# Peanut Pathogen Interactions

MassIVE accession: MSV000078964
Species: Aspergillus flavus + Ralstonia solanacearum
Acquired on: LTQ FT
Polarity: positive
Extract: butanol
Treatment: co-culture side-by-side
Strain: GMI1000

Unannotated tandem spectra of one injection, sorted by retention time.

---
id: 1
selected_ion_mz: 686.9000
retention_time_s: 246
productMz: [393.234,423.083,424.139,429.208,507.074,525.319,566.065,567.095,571.370,611.171,622.370,626.203,627.249,640.315,641.328,642.315,643.365,650.523,656.443,659.292,668.280,669.293]
height: [81,86,77,70,82,150,86,77,92,66,66,104,128,139,102,326,156,120,102,73,672,999]

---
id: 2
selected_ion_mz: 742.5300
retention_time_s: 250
productMz: [463.351,500.294,600.082,623.109,629.237,637.107,640.481,654.203,655.240,681.705,682.921,683.985,693.970,695.897,697.661,698.405,712.271,719.970,723.591,724.365,725.249,731.901]
height: [70,70,104,65,80,77,64,77,88,170,81,84,68,106,64,140,70,82,566,999,222,80]

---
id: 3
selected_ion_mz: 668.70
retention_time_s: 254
productMz: [429.088,507.175,526.002,527.159,528.149,548.252,549.039,599.893,608.008,609.236,621.951,623.133,624.231,625.295,632.026,635.336,636.291,649.257,650.169,651.215]
height: [82,43,46,999,41,56,91,60,90,42,89,51,52,57,51,124,60,93,260,148]

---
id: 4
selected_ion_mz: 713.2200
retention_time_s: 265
productMz: [375.336,463.438,549.230,597.245,601.321,625.351,641.392,652.394,653.241,654.978,667.302,668.358,669.340,676.569,677.394,680.413,681.496,683.125,685.292,694.378,695.291,696.306]
height: [93,146,91,124,106,122,201,122,186,207,117,210,267,161,123,486,133,118,92,704,999,102]

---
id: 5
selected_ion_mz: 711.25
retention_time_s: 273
productMz: [508.320,545.234,551.279,569.196,591.088,635.261,636.413,642.991,649.395,650.697,651.304,652.641,653.330,664.556,665.341,666.472,667.320,675.223,678.286,679.369,692.360,693.311]
height: [111,82,91,90,137,102,192,90,98,193,331,124,135,139,91,165,369,89,119,547,661,999]

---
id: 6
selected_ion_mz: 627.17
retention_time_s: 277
productMz: [438.206,507.165,511.164,513.283,514.235,525.292,539.215,551.403,555.382,566.091,566.949,568.237,569.334,580.164,582.158,583.229,590.490,591.306,596.079,608.311,609.201,610.214]
height: [100,276,147,84,134,101,271,104,90,165,189,102,341,126,243,214,162,999,115,901,414,110]

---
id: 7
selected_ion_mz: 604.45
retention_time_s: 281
productMz: [375.247,419.279,463.284,503.059,515.134,535.853,543.974,545.039,547.089,558.104,559.293,560.154,561.320,562.305,563.404,567.219,573.283,574.151,575.170,585.227,586.188,587.226]
height: [157,92,87,75,91,69,115,156,74,171,199,86,999,188,69,73,70,78,130,343,424,214]

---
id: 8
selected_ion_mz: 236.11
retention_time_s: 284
productMz: [151.144,152.076,162.041,166.879,172.804,175.031,176.036,180.168,182.103,189.161,190.139,192.027,193.016,203.850,206.075,207.076,208.202,214.065,216.987,217.860,218.881,221.177]
height: [84,200,80,52,116,83,152,92,250,176,202,328,84,93,132,87,900,99,85,999,104,215]

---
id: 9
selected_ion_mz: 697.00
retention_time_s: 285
productMz: [419.322,479.258,481.390,507.288,508.355,509.272,525.096,581.348,595.284,608.335,609.315,634.423,636.280,637.094,639.161,651.153,652.247,653.305,664.448,668.012,678.402,679.360]
height: [69,57,48,93,170,58,44,58,61,51,91,47,71,85,47,59,183,166,94,49,440,999]

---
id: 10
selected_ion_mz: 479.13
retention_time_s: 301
productMz: [305.055,317.086,337.053,347.010,348.054,349.105,363.129,365.161,366.088,388.080,393.096,411.017,418.241,419.181,420.164,432.083,433.090,434.193,435.192,443.128,460.166,461.143]
height: [501,126,89,102,106,132,104,125,196,108,234,105,154,429,117,178,214,247,481,111,999,858]

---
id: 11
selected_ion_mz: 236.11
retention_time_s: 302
productMz: [83.979,119.040,168.972,189.087,190.137,191.126,191.994,199.055,201.027,205.981,207.922,209.086,216.875,218.068,219.132,220.032,221.115,224.785,226.876,234.180]
height: [48,58,110,197,105,50,294,91,110,116,664,47,49,999,92,89,204,112,79,110]

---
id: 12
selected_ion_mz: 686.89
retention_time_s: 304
productMz: [389.917,424.069,507.164,525.212,555.089,566.135,566.994,571.404,591.084,617.888,626.073,627.322,629.293,640.336,641.344,642.314,643.289,650.258,651.280,668.228,669.249,670.355]
height: [82,91,84,116,79,106,81,83,104,78,127,113,79,148,84,195,215,75,111,645,999,90]

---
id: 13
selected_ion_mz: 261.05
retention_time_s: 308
productMz: [129.061,138.983,146.978,197.158,201.004,204.985,214.780,217.086,218.954,233.028,242.253,243.067,244.087]
height: [388,138,67,61,356,89,60,149,153,97,340,999,135]

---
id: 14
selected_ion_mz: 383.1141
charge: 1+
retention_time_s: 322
productMz: [211.136,249.119,268.056,271.013,283.091,293.222,299.100,309.231,310.256,315.933,322.223,324.107,327.174,336.314,338.245,340.159,348.147,353.876,356.098,365.205,366.106,367.205]
height: [89,121,96,95,76,79,76,162,95,79,75,140,140,107,619,212,83,128,254,400,999,151]

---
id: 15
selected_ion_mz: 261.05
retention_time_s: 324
productMz: [128.941,136.043,139.028,147.033,188.169,201.071,205.052,215.107,216.937,218.982,233.166,242.111,243.045,244.157]
height: [326,64,138,58,51,264,76,120,135,185,77,289,999,178]

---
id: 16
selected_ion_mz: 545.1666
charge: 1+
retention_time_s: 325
productMz: [375.197,383.051,398.238,406.325,457.240,472.313,485.170,485.949,499.112,501.306,502.261,503.301,504.334,507.277,508.259,509.198,510.231,516.224,517.182,527.241,528.317,529.342]
height: [120,87,82,290,192,215,69,74,92,163,111,979,136,451,110,112,68,77,121,744,999,73]

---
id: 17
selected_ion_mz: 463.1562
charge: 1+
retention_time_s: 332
productMz: [247.016,285.028,303.115,305.164,323.053,345.054,349.080,376.234,385.035,391.198,393.203,397.059,404.237,405.051,418.293,419.133,420.142,421.169,429.058,446.153,447.104,448.174]
height: [312,182,219,102,212,129,127,117,104,131,156,191,127,273,159,370,182,337,134,635,999,98]

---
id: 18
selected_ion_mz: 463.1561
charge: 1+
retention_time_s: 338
productMz: [285.081,303.119,305.168,323.065,345.013,349.097,351.075,375.099,385.056,391.152,393.163,397.143,404.050,404.979,407.075,418.126,419.103,420.131,421.174,429.029,446.170,447.146]
height: [123,265,119,98,139,152,101,98,97,118,137,141,117,309,100,170,362,146,272,115,696,999]

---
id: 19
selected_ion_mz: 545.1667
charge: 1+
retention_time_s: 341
productMz: [375.257,383.126,398.229,406.311,419.288,457.251,471.378,472.267,478.015,485.068,486.023,501.186,502.204,503.355,504.370,507.340,508.301,509.213,516.194,527.233,528.234,529.207]
height: [179,76,76,215,94,178,67,115,71,75,99,163,69,999,115,379,87,117,65,637,646,106]

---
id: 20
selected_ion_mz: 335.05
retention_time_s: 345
productMz: [159.022,194.057,231.093,234.184,245.123,246.922,261.048,262.122,267.055,275.042,277.147,279.057,289.142,290.074,291.009,303.178,306.044,307.049,316.122,317.096,318.086,320.028]
height: [999,62,52,55,63,554,65,57,78,90,62,72,192,46,119,101,570,773,204,664,72,497]

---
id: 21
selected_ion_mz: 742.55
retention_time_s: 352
productMz: [463.322,502.362,599.903,627.246,654.378,655.405,671.250,680.318,681.484,683.090,694.145,695.645,697.528,698.312,699.206,706.306,707.461,710.310,712.399,723.684,724.369,725.395]
height: [57,52,61,62,61,72,55,54,57,74,58,80,54,310,63,77,80,77,91,196,999,178]

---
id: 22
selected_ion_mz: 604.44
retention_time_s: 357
productMz: [375.214,419.169,503.304,518.957,535.983,543.390,544.140,545.199,546.100,558.205,559.225,560.187,561.367,562.405,568.209,573.360,575.251,576.319,585.271,586.223,587.251,594.541]
height: [132,173,103,96,137,97,103,132,97,164,279,190,999,280,137,125,93,137,499,722,291,120]

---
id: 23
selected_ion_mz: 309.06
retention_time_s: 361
productMz: [184.920,195.143,202.918,218.952,222.923,225.964,235.034,236.078,237.042,238.982,241.101,248.941,251.016,253.061,262.950,265.020,266.865,278.985,279.992,281.099,291.013,292.048]
height: [999,129,275,382,177,122,154,87,117,169,730,269,109,348,294,157,98,400,170,136,433,123]

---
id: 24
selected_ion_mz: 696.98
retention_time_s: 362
productMz: [419.355,507.261,508.292,509.405,535.286,551.469,565.318,581.305,609.328,634.211,635.242,636.119,637.124,638.461,639.345,651.302,652.340,653.276,665.614,666.418,678.278,679.307]
height: [116,91,127,44,62,49,45,56,54,46,42,53,66,62,60,45,147,143,50,48,352,999]

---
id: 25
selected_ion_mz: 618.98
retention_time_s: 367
productMz: [377.987,419.208,431.410,432.050,433.069,438.170,476.069,498.022,499.224,527.771,549.926,555.259,557.999,558.964,572.055,573.234,574.210,575.139,577.435,582.198,600.218,601.221]
height: [416,218,162,431,170,128,115,117,119,98,100,90,92,118,176,128,183,187,182,120,999,423]

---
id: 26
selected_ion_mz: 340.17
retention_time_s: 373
productMz: [148.900,149.917,176.199,176.977,178.015,222.137,227.027,249.971,265.006,265.999,280.163,282.218,283.041,284.010,294.131,296.091,297.126,311.109,312.006,322.114,323.077,325.078]
height: [521,447,92,434,886,85,109,124,114,407,101,80,86,115,234,198,112,96,274,999,153,118]

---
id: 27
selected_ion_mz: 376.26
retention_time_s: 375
productMz: [209.070,275.124,293.173,302.145,358.147]
height: [237,70,904,999,389]

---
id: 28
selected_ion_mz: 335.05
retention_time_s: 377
productMz: [158.998,173.073,194.169,221.028,245.074,247.027,261.113,262.257,266.943,275.186,279.190,288.224,289.025,290.255,291.181,305.182,306.023,307.081,316.145,317.065,318.140,320.064]
height: [986,96,116,94,102,470,107,104,159,104,123,88,298,91,160,107,839,955,246,999,89,784]

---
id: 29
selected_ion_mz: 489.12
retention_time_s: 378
productMz: [327.206,331.107,347.043,400.301,413.128,415.127,421.130,428.315,429.226,431.114,443.201,444.208,445.307,446.288,447.363,453.157,459.086,460.223,461.187,470.222,471.127,472.177]
height: [241,238,214,157,144,157,218,232,460,160,230,325,372,627,147,151,176,171,168,965,999,204]

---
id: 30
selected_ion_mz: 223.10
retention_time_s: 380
productMz: [121.020,122.903,134.883,153.037,164.918,166.883,177.092,179.086,180.841,184.815,186.886,191.169,194.043,194.947,198.942,204.974,206.090,206.959,214.073]
height: [55,130,62,92,80,62,999,134,733,80,89,97,52,229,84,874,181,290,51]

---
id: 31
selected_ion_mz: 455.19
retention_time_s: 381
productMz: [248.963,308.104,323.112,331.127,335.044,365.052,367.118,383.182,387.046,394.326,395.042,408.153,409.045,410.137,411.121,419.167,420.163,425.042,427.032,436.174,437.114,438.121]
height: [85,124,78,104,137,80,255,75,177,116,212,160,298,94,176,838,79,79,76,694,999,96]

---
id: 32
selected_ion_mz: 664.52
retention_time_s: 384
productMz: [463.239,464.213,507.242,521.234,547.307,549.314,563.266,591.360,596.151,603.361,604.228,605.369,607.283,618.115,619.308,620.257,621.308,628.345,631.370,645.239,646.254,647.266]
height: [710,186,190,166,149,153,153,269,152,397,226,183,274,267,561,312,417,159,192,687,999,308]

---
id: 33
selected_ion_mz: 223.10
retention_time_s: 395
productMz: [95.033,96.885,108.965,110.981,120.986,139.156,150.140,150.997,153.858,159.078,163.046,167.046,176.951,178.037,178.959,180.991,191.087,194.978,204.942,205.905,207.071,209.116]
height: [71,46,89,42,50,129,44,102,43,42,67,143,883,55,172,575,88,306,999,114,239,129]

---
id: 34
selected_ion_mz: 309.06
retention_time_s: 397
productMz: [184.971,195.016,202.898,219.018,223.009,225.999,234.951,236.149,237.109,238.972,240.941,248.950,251.035,252.163,253.008,263.009,265.056,278.918,279.970,280.951,291.073,292.101]
height: [999,132,284,278,179,100,120,110,96,158,496,199,83,93,316,240,135,326,189,178,267,112]

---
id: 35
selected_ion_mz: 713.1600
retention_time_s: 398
productMz: [419.221,463.194,479.281,550.231,596.561,599.267,601.472,625.352,641.194,650.387,652.204,653.104,654.824,666.413,668.430,669.465,677.364,680.389,682.784,694.317,695.293,696.481]
height: [104,153,107,91,95,102,103,92,186,96,98,177,172,89,314,180,95,362,93,999,576,86]

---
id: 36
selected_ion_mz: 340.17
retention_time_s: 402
productMz: [148.888,149.968,176.955,177.925,222.011,227.028,250.088,264.915,266.063,280.074,283.032,283.928,293.062,294.057,296.086,304.158,311.176,312.004,321.370,322.106,323.188,325.087]
height: [474,573,440,999,100,75,85,163,487,94,86,176,72,227,141,75,76,211,253,894,105,94]

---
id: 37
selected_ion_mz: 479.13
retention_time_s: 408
productMz: [305.083,307.211,317.010,337.043,348.059,359.090,365.287,366.128,381.107,387.999,393.165,407.129,410.284,411.019,418.103,419.071,432.105,433.129,434.200,435.211,460.164,461.109]
height: [470,113,119,101,115,122,156,183,150,111,134,114,104,182,154,360,219,296,206,367,933,999]

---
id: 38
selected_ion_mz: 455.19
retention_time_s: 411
productMz: [249.091,297.011,308.124,313.082,331.127,335.041,339.123,341.132,365.122,367.226,387.096,393.125,394.304,395.053,408.305,409.139,410.135,411.175,419.166,436.200,437.127,438.158]
height: [87,82,106,80,123,133,95,83,79,248,154,80,105,164,197,216,95,178,999,590,893,113]

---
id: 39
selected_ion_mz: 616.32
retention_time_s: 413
productMz: [272.991,474.148,478.297,569.155,569.942,571.266,597.193,598.156]
height: [113,48,47,43,64,88,999,410]

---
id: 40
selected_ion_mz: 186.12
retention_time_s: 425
productMz: [71.046,88.053,102.076,112.021,112.969,119.121,122.059,124.110,125.985,130.032,136.927,139.002,140.156,141.963,144.098,154.052,156.049,157.997,168.023,169.066,177.093]
height: [65,57,204,96,259,46,65,259,111,179,57,56,131,176,165,299,46,263,999,969,156]

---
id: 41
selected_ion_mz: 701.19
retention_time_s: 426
productMz: [404.230,498.362,537.175,559.056,569.349,585.301,613.519,629.363,639.333,641.018,642.536,655.146,656.133,657.241,665.158,669.419,670.537,678.856,682.302,683.285,684.336,691.440]
height: [82,81,85,90,85,86,101,81,103,145,92,97,244,377,115,109,80,75,660,999,77,102]

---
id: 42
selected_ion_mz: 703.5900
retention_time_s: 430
productMz: [503.197,541.119,561.217,572.212,583.061,588.396,605.023,613.270,615.462,617.935,631.274,634.973,642.718,643.328,647.235,657.176,659.287,667.124,671.379,673.251,685.193,686.342]
height: [271,82,104,77,80,150,74,70,74,69,101,98,163,99,114,158,313,125,127,104,999,217]

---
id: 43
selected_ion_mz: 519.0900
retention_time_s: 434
productMz: [331.323,347.268,349.222,375.059,376.199,419.253,421.248,431.143,432.951,444.178,451.048,458.380,459.182,473.097,474.202,475.204,476.346,477.380,488.328,500.203,501.174,509.390]
height: [252,343,195,238,219,149,150,114,151,120,205,143,354,152,218,269,223,121,141,999,740,114]

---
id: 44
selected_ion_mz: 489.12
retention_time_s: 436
productMz: [326.161,327.138,331.077,349.308,373.122,375.196,401.133,420.119,421.133,428.378,429.152,442.161,443.079,444.169,445.147,446.224,447.186,452.271,458.451,470.241,471.201,472.137]
height: [155,149,121,115,117,113,147,124,128,141,269,113,151,202,306,292,130,138,154,999,848,111]

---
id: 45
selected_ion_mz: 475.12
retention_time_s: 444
productMz: [309.042,310.005,311.127,317.133,342.937,355.094,362.206,376.262,406.241,407.092,414.136,415.021,428.105,429.054,430.126,431.110,439.197,447.067,456.127,457.101,458.238,465.473]
height: [284,271,91,93,118,84,110,228,109,87,139,226,141,226,98,150,217,81,663,999,151,82]

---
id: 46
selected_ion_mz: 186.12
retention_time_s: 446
productMz: [81.989,88.009,108.956,112.878,113.982,114.864,115.901,125.959,127.024,128.145,137.062,140.042,141.082,142.077,148.033,154.033,156.085,158.061,167.961,169.026,171.220,177.006]
height: [56,53,260,609,263,41,52,324,141,47,197,450,54,162,45,150,91,316,610,999,57,50]

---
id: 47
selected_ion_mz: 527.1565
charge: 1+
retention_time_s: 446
productMz: [347.159,348.120,365.120,366.100,467.116,468.218,509.098,510.120]
height: [999,119,893,121,531,120,263,60]

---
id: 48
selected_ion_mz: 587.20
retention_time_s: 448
productMz: [406.139,422.995,445.116,455.136,471.047,475.273,519.048,525.981,527.121,528.147,529.083,540.013,541.168,542.219,543.209,550.391,551.303,558.269,568.213,569.120,570.305,577.480]
height: [103,108,111,119,91,176,106,166,815,999,161,207,165,197,142,169,326,278,810,741,202,134]

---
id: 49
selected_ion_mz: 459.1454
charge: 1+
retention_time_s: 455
productMz: [298.103,328.166,329.102,348.142,371.040,386.128,389.105,392.370,393.026,400.242,401.075,403.120,414.154,415.102,416.186,417.153,424.079,425.207,442.129,443.076,444.215,451.453]
height: [71,79,92,80,73,146,79,116,211,144,225,81,405,269,132,164,74,235,682,999,86,99]

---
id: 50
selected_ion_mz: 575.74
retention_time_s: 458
productMz: [293.079,354.231,375.306,395.110,412.142,413.075,431.147,433.054,445.254,455.084,456.076,484.952,506.968,515.054,528.991,530.139,531.215,533.331,534.342,557.138,558.246,560.290]
height: [126,122,263,189,318,131,226,199,226,533,114,115,130,540,257,109,232,763,127,999,364,349]

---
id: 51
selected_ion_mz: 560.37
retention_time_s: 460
productMz: [331.132,349.128,397.165,419.396,420.414,447.107,470.239,485.403,486.482,492.921,500.058,513.332,514.095,515.258,516.345,517.279,519.303,527.667,530.149,541.333,542.172,543.062]
height: [135,81,99,113,97,83,96,103,96,103,113,89,140,161,174,100,135,84,136,434,999,200]

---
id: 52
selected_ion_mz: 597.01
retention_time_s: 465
productMz: [396.122,431.101,432.128,433.139,434.197,454.050,465.147,481.225,527.915,533.118,536.111,537.032,539.151,550.111,551.226,552.235,553.288,560.101,564.276,578.204,579.145,580.098]
height: [124,124,121,138,123,104,96,173,187,468,168,121,99,154,243,249,125,130,114,999,443,193]

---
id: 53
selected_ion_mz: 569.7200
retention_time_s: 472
productMz: [347.076,389.163,406.081,407.074,427.045,437.147,449.138,463.195,479.009,501.114,507.114,508.320,509.029,511.110,523.110,525.287,526.334,533.033,542.227,551.017,552.140,560.191]
height: [44,54,92,88,47,51,67,79,49,56,108,49,270,54,110,251,55,137,263,999,214,63]

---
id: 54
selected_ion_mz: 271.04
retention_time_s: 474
productMz: [135.011,142.999,158.075,181.013,185.024,187.000,198.054,199.944,202.874,210.081,211.084,212.120,225.037,227.022,228.174,229.086,240.872,242.214,243.010,252.079,253.078,254.116]
height: [115,53,72,105,63,76,43,60,112,98,470,110,173,66,125,43,96,49,82,62,999,272]

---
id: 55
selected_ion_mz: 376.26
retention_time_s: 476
productMz: [209.063,275.101,292.210,293.174,302.150,358.138]
height: [232,70,111,918,999,365]

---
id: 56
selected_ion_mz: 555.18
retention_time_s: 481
productMz: [391.105,392.173,393.220,407.502,408.239,409.076,435.221,487.039,494.404,495.122,508.228,509.215,510.238,511.192,518.589,523.390,524.413,526.306,527.378,536.366,537.278,538.334]
height: [211,96,276,88,170,472,65,72,120,140,68,117,131,135,91,66,88,217,109,724,999,83]

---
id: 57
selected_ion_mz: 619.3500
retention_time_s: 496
productMz: [378.138,386.034,419.231,431.194,432.008,433.157,455.111,476.393,477.160,499.307,501.041,503.197,559.050,573.022,574.230,575.169,577.317,582.490,583.289,600.185,601.216,602.265]
height: [919,110,379,129,897,365,144,173,109,179,114,152,239,276,213,431,395,144,133,689,999,165]

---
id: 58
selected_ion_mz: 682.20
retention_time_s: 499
productMz: [507.433,509.291,551.303,565.237,575.320,581.490,609.373,619.435,620.531,621.375,622.164,623.460,625.331,635.299,637.302,638.386,645.304,649.400,651.181,652.215,663.323,664.297]
height: [118,155,126,96,93,110,80,113,101,83,88,122,84,138,294,133,173,137,94,115,999,463]

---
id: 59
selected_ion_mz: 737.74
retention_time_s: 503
productMz: [551.443,575.150,595.201,596.298,617.135,624.367,649.441,663.560,673.164,676.337,677.263,679.510,680.641,691.208,692.491,693.302,694.240,695.192,701.244,705.303,719.268,720.452]
height: [63,79,61,52,119,50,49,78,67,70,208,133,69,162,65,160,63,75,62,68,999,138]

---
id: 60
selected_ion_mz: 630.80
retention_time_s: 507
productMz: [288.088,450.150,459.309,468.180,488.083,489.035,510.057,510.884,515.151,540.093,561.888,569.522,570.169,570.924,583.958,586.264,587.295,594.241,595.341,612.020,613.046,620.736]
height: [88,76,110,83,93,71,66,96,76,116,94,66,110,126,140,84,89,142,162,999,560,86]

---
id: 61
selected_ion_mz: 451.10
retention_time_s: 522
productMz: [288.081,309.001,310.020,318.027,330.156,331.036,337.215,338.200,342.337,365.048,391.002,393.199,395.115,404.117,405.060,406.209,407.161,414.183,415.182,419.312,432.177,433.133]
height: [218,780,172,262,386,179,159,183,173,999,293,280,567,160,235,159,302,356,271,224,998,930]

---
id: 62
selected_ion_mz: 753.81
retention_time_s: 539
productMz: [429.182,573.139,590.809,595.296,621.290,633.075,633.982,651.148,679.288,681.546,682.296,692.999,694.024,695.261,707.268,709.283,710.321,717.332,721.434,722.723,735.273,736.339]
height: [106,213,85,96,78,296,151,87,178,84,77,560,115,153,122,351,76,187,158,83,999,435]

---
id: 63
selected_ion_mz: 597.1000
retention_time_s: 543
productMz: [396.069,424.148,432.132,433.143,454.051,460.957,481.258,525.175,528.910,533.217,536.031,537.072,539.204,550.294,551.274,552.294,553.224,554.336,578.232,579.153,580.183,582.303]
height: [130,109,117,148,108,113,129,92,125,292,132,222,128,195,298,240,189,106,999,530,163,103]
